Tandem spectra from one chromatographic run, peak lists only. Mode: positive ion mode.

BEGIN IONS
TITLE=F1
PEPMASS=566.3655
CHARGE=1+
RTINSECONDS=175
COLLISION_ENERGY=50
102.976 100
372.875 94
427.270 86
162.912 84
END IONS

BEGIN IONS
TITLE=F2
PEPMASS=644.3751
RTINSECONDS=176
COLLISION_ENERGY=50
70.065 100
251.151 57
183.149 52
109.075 44
110.071 42
149.909 39
131.089 36
396.153 36
END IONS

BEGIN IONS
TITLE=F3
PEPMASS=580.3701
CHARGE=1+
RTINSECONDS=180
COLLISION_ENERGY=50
228.418 100
159.658 17
464.082 16
142.510 16
75.486 16
68.037 15
77.072 15
END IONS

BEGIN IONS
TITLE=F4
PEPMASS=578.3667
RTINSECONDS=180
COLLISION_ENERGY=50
70.065 100
116.071 28
211.896 27
72.976 23
END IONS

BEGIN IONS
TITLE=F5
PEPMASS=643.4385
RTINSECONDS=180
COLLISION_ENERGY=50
70.065 100
72.080 44
95.047 39
183.150 39
202.917 38
156.087 38
256.812 35
END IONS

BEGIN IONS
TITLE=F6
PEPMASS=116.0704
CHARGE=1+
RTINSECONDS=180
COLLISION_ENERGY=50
70.065 100
116.071 21
END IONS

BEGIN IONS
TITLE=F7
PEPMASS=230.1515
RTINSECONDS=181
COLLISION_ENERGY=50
70.065 100
71.068 50
86.096 4
87.100 2
116.071 2
72.081 1
END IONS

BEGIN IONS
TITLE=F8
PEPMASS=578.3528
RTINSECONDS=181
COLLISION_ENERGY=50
70.065 100
449.344 31
86.096 31
369.216 28
95.922 27
END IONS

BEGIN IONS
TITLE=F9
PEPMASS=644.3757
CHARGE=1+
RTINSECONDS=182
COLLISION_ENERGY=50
251.150 100
70.065 52
110.071 38
140.997 37
163.069 33
177.124 28
END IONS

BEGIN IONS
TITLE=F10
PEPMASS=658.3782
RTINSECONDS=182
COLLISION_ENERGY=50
136.076 100
70.065 79
390.178 60
72.081 59
473.401 51
522.932 50
END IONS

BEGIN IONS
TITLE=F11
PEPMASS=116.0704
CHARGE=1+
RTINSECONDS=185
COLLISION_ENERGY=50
70.065 100
116.071 23
END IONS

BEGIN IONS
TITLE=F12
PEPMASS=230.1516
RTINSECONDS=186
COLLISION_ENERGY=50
70.065 100
71.068 53
86.096 4
72.081 2
116.071 2
87.100 1
117.074 1
END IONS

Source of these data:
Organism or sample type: Escherichia coli
Acquired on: Thermo Orbitrap Exploris 240
Time: 0 h
Material: culture supernatant
Treatment: untreated growth control
Strain: clinical isolate
Dataset: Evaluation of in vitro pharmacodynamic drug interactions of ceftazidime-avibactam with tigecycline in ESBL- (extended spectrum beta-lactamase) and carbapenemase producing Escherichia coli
